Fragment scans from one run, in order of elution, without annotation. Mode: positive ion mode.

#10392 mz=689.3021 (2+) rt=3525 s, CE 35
strong (>30%): 748.0745 671.4807 624.5089
medium (5-30%): 1088.9226 1045.3147 1023.1534 920.8010 782.5187 653.4964 628.4573 613.0205 600.9548 577.4485 526.8962 522.8975 521.1242 507.1339 378.2094 316.0220 260.5269 255.1043 231.0596

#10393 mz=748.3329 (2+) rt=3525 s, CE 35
strong (>30%): 1014.6089 926.4869 874.0699 730.9766 483.8609 389.3956
medium (5-30%): 1083.7107 511.9046

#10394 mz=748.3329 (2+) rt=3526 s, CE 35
strong (>30%): 1178.7428 1021.7147 992.1096 820.1040 764.4884 730.5907 729.7944 721.8425 706.9739 651.4791 605.3720 511.0800 446.1689
medium (5-30%): 975.1901 762.5923 726.5605 695.5632 559.3954 439.3275 349.1227

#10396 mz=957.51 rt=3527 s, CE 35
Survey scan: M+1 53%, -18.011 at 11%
strong (>30%): 939.5186 897.6699 882.7858 811.4045 753.4886 617.5649 437.4515 420.7313
medium (5-30%): 951.1463 823.0888 743.6434 630.8988

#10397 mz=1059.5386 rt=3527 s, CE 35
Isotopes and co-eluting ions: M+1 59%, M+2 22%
strong (>30%): 751.7029 621.5354 569.6444

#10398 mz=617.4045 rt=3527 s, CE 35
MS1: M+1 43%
strong (>30%): 599.3279 423.4053
medium (5-30%): 441.4200 422.7413 405.4006 233.1898
weak (<5%): 588.7977 580.8428 563.5085 546.1129 299.2666

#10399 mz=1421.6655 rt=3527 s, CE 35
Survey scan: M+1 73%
strong (>30%): 1190.1882 1090.0035 1078.0015 978.1079
medium (5-30%): 1290.5420 1221.4735 1178.0580 1066.1646 673.1754 559.8654

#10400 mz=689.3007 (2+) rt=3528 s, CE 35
strong (>30%): 1071.3091 879.6562 754.5847 631.3815 586.5959 573.7205 572.4420 527.2502 487.8907 448.6448
medium (5-30%): 1004.6768 605.0606 592.9161 508.6065 460.8954 441.4907 434.7056 399.6819 239.0891

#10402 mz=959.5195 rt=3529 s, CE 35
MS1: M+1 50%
strong (>30%): 941.3148 934.8228 839.2783 813.4632 794.5113 620.1682 615.5482 457.1651 437.4564
medium (5-30%): 939.1828 915.3847 900.8211 812.4748 793.7442 723.4388 613.0388 597.5266 593.3937 580.5748 549.3042 521.3749 508.2634 485.1356 455.5452 439.1212 423.2567 386.4532

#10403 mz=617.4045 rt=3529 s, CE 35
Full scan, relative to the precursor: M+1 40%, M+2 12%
strong (>30%): 599.3236 423.3555
medium (5-30%): 422.7410 405.3306 233.0282
weak (<5%): 584.0296 441.1501 325.2487 215.2032

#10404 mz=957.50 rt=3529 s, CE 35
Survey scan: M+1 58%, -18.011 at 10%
strong (>30%): 943.4726 939.3442 837.5833 666.3259 599.5792
medium (5-30%): 427.1437

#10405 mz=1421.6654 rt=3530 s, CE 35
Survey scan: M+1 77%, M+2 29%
strong (>30%): 1289.9491 1189.7407
medium (5-30%): 1190.3505 1178.0745 1090.5657 1078.4946 1077.8649 978.1212 845.7345 440.2706

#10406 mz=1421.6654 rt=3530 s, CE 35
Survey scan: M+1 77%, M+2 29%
strong (>30%): 1402.2272 1387.0820 1290.7506 1289.7629 1190.0818 1090.0691 1078.2446
medium (5-30%): 1291.4460 1178.9717 1091.1725 980.2638 978.8201 977.7045 921.7051 866.2441 812.6471 772.1743 765.8801 634.0573
weak (<5%): 1170.2593

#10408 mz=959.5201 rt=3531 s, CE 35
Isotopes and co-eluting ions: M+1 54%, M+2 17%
strong (>30%): 814.7778 813.3615 655.5411 633.3232 615.3410 437.1612
medium (5-30%): 940.6763 900.6558 899.6400 871.1653 844.4879 812.2015 796.0024 793.7115 744.1573 653.3016 632.5334 631.6434 621.6030 620.2740 614.6349 603.5132 585.6633 566.7170 439.4697 438.4114 427.4838 387.2940

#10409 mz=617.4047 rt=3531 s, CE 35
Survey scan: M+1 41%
strong (>30%): 599.3851 423.4761
medium (5-30%): 517.6288 441.2435 422.8402 405.4244 403.1089 233.2718 219.0555 215.2393 191.0499
weak (<5%): 410.1645 393.4100 325.3673 203.0983

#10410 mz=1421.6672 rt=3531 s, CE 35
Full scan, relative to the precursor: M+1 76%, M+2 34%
strong (>30%): 1190.0513 1078.1693 1070.1436 978.2115 877.9678 864.1097
medium (5-30%): 1290.2090 1090.2959 884.2965

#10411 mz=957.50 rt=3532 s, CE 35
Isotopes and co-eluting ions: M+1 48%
strong (>30%): 939.4727 911.3577 825.2938 811.2723 795.3002 635.2001 631.0836 613.7059 467.7495 447.2052

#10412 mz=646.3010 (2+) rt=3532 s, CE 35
strong (>30%): 829.2695
medium (5-30%): 961.2835 953.0950 627.7188 616.0705 587.7215 565.2112 491.1797 468.1258 422.9922 380.0569 331.2144
weak (<5%): 811.5441 599.9822 569.3815 556.0758 506.4421 339.0889

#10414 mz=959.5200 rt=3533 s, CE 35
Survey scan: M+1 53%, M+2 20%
strong (>30%): 941.4515 899.4689 812.9732 785.1982 651.2612 615.3283 457.1403 456.4188
medium (5-30%): 940.3262 936.6577 671.4984 631.5750 609.2918 557.8986 549.6550 485.1511 457.7986 379.2607 352.3070

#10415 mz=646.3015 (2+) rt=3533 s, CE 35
strong (>30%): 829.6273 828.9739 810.9030
medium (5-30%): 961.3807 868.7352 865.3779 724.6928 630.6999 614.3455 586.4612 569.3432 565.0770 564.1971 541.2613 506.3723 488.2507 468.0109 330.4547 237.0575
weak (<5%): 628.5002 601.9496 458.8180

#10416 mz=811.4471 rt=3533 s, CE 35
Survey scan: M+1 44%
strong (>30%): 649.2291 631.3395 613.4217 473.4711 455.4926
medium (5-30%): 437.3599
weak (<5%): 629.5361 425.4000

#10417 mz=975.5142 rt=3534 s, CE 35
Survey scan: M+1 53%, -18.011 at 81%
strong (>30%): 957.5069 882.9773 756.4234 646.1579 633.1546
medium (5-30%): 971.0356 733.5001 439.1904 403.3875

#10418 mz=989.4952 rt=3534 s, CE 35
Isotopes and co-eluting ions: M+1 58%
strong (>30%): 935.6001 885.0835 827.2701 471.0580
medium (5-30%): 791.8845 647.6179 453.4345 411.4490 406.7590 381.2629 321.0948 299.1373

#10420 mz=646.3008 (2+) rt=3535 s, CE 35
strong (>30%): 829.1159
medium (5-30%): 961.3177 935.0748 811.3441 786.1027 615.4966 556.0903 514.5091 468.2188 351.0394 330.6519
weak (<5%): 944.3725 506.1643 404.0391 331.2864 270.4923

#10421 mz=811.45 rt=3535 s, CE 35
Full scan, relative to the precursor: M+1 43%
strong (>30%): 631.6489 613.3474 473.3892 455.4336
medium (5-30%): 649.3171 631.0350 437.2117
weak (<5%): 425.2175

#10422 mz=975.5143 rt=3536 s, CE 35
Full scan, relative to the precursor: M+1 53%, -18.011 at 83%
strong (>30%): 951.0821
medium (5-30%): 615.4797 431.6336

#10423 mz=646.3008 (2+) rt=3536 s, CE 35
strong (>30%): 829.2382 629.2825
medium (5-30%): 961.1395 953.2294 935.1685 830.3264 811.0807 631.3867 630.7564 615.3162 556.1779 467.9796 455.3969 330.5518
weak (<5%): 962.1442 925.0197 911.1844 574.4598 565.4645 546.3947 473.0780 462.9692 454.2952 270.8882

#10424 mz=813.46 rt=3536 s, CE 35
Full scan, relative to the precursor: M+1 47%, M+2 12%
strong (>30%): 615.3105 457.3937
medium (5-30%): 798.5042 795.3571 731.3995 710.8379 650.8055 633.2398 597.8986 597.2358 475.3466 456.3386 439.2688 421.1282
weak (<5%): 741.2198 651.6862 632.3974 613.6917 604.8910 365.2059 330.1455

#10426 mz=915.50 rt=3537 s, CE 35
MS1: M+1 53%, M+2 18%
strong (>30%): 832.2585 777.9791
medium (5-30%): 897.4739 861.6186 809.2751 622.4713

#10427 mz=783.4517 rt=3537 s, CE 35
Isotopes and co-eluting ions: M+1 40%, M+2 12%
strong (>30%): 765.3262 745.2604 687.1874 669.2110 660.3758 603.3647 517.4003
medium (5-30%): 639.4218 399.4019 284.8635

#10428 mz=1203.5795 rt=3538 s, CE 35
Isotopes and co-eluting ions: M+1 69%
strong (>30%): 1153.5288 970.3395 494.5665

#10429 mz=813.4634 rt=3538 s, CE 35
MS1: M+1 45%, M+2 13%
strong (>30%): 615.3636 597.4398 457.1331
medium (5-30%): 750.2950 651.2998 632.7939 614.1738 613.2682 596.4091 579.3726 475.4216 439.5387 438.8430 421.4339
weak (<5%): 795.3820 633.6019 474.7231 455.5443 381.3293

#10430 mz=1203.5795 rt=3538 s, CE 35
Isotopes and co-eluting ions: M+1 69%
strong (>30%): 919.5500 492.7861
medium (5-30%): 911.3091 507.0429
weak (<5%): 1158.3770

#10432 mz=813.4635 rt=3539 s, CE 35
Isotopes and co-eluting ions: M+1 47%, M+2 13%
strong (>30%): 615.4577 597.4258 457.4362 439.2233
medium (5-30%): 633.1171 631.8806 614.7157 596.4680 579.3680 475.3862 474.3410 456.3910 455.2908 421.4124 381.0363
weak (<5%): 706.5812 613.1026 595.5441 437.7655 403.2761

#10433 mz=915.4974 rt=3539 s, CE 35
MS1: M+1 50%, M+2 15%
strong (>30%): 795.3615 669.8926 667.1640 480.4301
medium (5-30%): 869.4932

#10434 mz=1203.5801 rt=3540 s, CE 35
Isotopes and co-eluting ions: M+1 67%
strong (>30%): 1093.6279
medium (5-30%): 943.3828 937.3593 599.1598

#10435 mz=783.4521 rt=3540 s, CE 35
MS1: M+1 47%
strong (>30%): 765.2361 763.7998 719.7769 582.8629 576.3267 573.4095 541.2599 439.5029 421.2194
medium (5-30%): 603.4081

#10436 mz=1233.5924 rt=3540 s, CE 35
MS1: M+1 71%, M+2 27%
strong (>30%): 882.1683
medium (5-30%): 646.7884 617.5195 565.1475

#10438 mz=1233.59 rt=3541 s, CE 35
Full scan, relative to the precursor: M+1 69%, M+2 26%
strong (>30%): 1212.9866
medium (5-30%): 1147.6287 671.2441 665.1715

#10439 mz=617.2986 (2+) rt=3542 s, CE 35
strong (>30%): 599.2988 423.3843
medium (5-30%): 581.5870 580.4861 530.1110 405.6776 404.9661 297.1938 285.3361 283.4197 233.0820 219.3092 191.0721
weak (<5%): 585.2912 488.1239 476.5539 469.5308 441.4287 437.5408 329.1286 245.5464 229.2710

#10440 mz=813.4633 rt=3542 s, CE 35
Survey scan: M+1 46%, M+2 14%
strong (>30%): 616.3696 615.2939 597.3493 457.2750 439.3161
medium (5-30%): 634.0865 632.9023 598.3517 579.4480 458.3737 440.3046 421.3575
weak (<5%): 422.3414

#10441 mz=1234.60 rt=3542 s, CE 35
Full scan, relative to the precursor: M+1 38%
strong (>30%): 1047.4429 903.7970 668.7429 475.8250

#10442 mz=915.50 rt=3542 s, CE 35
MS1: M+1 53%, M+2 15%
strong (>30%): 577.2219 388.2130

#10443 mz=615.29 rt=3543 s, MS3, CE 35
strong (>30%): 597.3442
medium (5-30%): 525.5867 523.4251 517.4086 439.3862 421.6244 419.4402 417.1884 405.4625 403.3013 365.4619 363.0922 351.2784 336.0557 335.3713 310.8944 213.2870
weak (<5%): 456.9436 411.3431 409.5145 381.6613 379.2621 322.9741 291.5020 203.2553

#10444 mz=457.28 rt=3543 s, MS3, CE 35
strong (>30%): 439.4395 421.2291 329.3141 177.2610
medium (5-30%): 411.1257 387.5345 381.5712 372.9380 365.2784 311.2765 303.2075 297.3950 261.1193 259.2089 217.3007 195.2194

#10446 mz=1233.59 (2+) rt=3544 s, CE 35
strong (>30%): 1999.7947 1998.2958 1889.1503
medium (5-30%): 1993.2489 1990.2810 1981.6979 1974.8597 1971.9310 1954.1971 1950.4143 1948.6628 1924.3785 1887.2449 1827.4115
weak (<5%): 1995.3842 1989.3287 1987.6287 1986.0070 1918.6897 1849.2878

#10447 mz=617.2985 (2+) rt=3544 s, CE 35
strong (>30%): 599.3900 573.6373 423.4432
medium (5-30%): 633.1817 598.2678 585.3809 584.2219 581.4340 577.7416 576.3466 518.1422 494.3797 441.5956 440.6879 439.2648 437.8178 422.3499 405.3780 393.4179 351.1896 313.4490 295.2542 231.1733 217.1732 215.3216 213.2482 191.0683
weak (<5%): 383.3503

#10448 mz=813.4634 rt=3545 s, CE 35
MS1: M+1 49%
strong (>30%): 615.3336 457.2950 439.3410
medium (5-30%): 634.1584 632.9720 616.2999 614.7040 598.3311 597.3124 579.1705 458.3589 440.3011 422.4034 421.4102
weak (<5%): 651.1165 399.4462 351.1889

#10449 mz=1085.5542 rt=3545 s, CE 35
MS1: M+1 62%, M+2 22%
strong (>30%): 1081.9921 1067.7415 1024.4802 934.1381 859.6404
medium (5-30%): 806.7174

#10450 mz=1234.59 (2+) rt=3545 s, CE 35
strong (>30%): 1994.8586 1994.1395 1989.5037 1980.2614 1962.8959 1925.6707 1908.5592 1893.0668
medium (5-30%): 1997.6469 1993.4161 1970.4919 1962.1199 1961.3792 1960.1589 1937.1516 1930.8634 1891.8323 1871.3077 615.2739 457.3582 421.2271 403.3730
weak (<5%): 1914.0494 1869.3326 1829.7434 813.3268 745.6528

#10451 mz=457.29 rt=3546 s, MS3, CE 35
strong (>30%): 439.4396
medium (5-30%): 421.4099 403.1171 381.2549 299.3636 273.1376 263.4395 261.4042 257.3587 199.2965
weak (<5%): 189.2411

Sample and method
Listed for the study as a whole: food metagenome, blank sample
MS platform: LTQ-FT (Thermo Fisher Scientific)
Sample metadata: food: Tofu; organism: food metagenome
Data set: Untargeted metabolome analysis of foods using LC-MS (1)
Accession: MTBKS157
